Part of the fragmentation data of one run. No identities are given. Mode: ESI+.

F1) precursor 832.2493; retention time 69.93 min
strong (>30%): 149.047 221.087 239.098 299.065 355.074 359.032
medium (5-30%): 167.057 225.045 281.054 285.013 341.022 344.980 400.989 415.041

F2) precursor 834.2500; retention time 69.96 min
strong (>30%): 149.046 167.057 221.087 225.045 239.097 281.054 285.013 299.065 301.062 355.073 357.071 359.032
medium (5-30%): 287.010 300.065

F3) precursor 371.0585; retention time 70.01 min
strong (>30%): 329.018
medium (5-30%): 194.986 295.004 310.998 353.114 355.105
weak (<5%): 203.096 237.133 259.121 268.936 287.021 299.257

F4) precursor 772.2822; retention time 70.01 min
strong (>30%): 149.047 184.075 221.087 225.045 239.098 295.107 299.065
medium (5-30%): 167.057 281.054 313.117 355.074 369.126
weak (<5%): 207.034 227.025

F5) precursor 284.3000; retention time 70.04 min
strong (>30%): 249.215 266.241 267.248
medium (5-30%): 158.135 247.255 248.230 256.249
weak (<5%): 143.136 150.162 157.174 178.162 179.194 200.230 228.285

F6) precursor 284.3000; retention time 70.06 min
strong (>30%): 249.277 266.273 267.285
medium (5-30%): 158.123 256.292
weak (<5%): 114.136 150.199 152.140 170.204 178.166 200.203 213.245 224.261 247.276

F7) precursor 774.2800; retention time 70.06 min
strong (>30%): 149.046 184.075 221.087 225.045 239.097 299.065
medium (5-30%): 167.057 222.087 223.083 226.045 227.041 241.094 295.106 301.062

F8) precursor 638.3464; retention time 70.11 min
strong (>30%): 582.252
medium (5-30%): 393.091 394.094 525.186 526.189 581.248
weak (<5%): 283.266 311.299 337.027 470.125

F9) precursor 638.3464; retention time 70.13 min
strong (>30%): 582.282
medium (5-30%): 581.257 620.710 621.434
weak (<5%): 565.392 583.505 593.593 619.657

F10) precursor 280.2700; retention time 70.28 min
strong (>30%): 245.229 263.240 280.266
medium (5-30%): 95.087 109.102 165.165
weak (<5%): 114.093 123.118 128.108 142.124 149.134 151.150 156.140 179.181

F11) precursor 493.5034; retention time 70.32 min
strong (>30%): 439.477
medium (5-30%): 419.439
weak (<5%): 401.434 403.428 421.434 440.078

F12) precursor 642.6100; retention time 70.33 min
strong (>30%): 341.331 607.642 625.699
medium (5-30%): 624.675
weak (<5%): 195.052 389.404 390.404 391.402 446.535 494.575 495.679 537.713 565.568

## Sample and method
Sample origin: Mus musculus
Mass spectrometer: LTQ Orbitrap Velos
Preparation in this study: Lipid extraction from about 2x10^5 dendritic cells; LC-MS in positive ion mode on an LTQ Orbitrap Velos.
Material: dendritic cells
Method: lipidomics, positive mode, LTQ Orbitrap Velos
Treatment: West Nile virus wild type (WNV-NY)
Time: 4 h
Study: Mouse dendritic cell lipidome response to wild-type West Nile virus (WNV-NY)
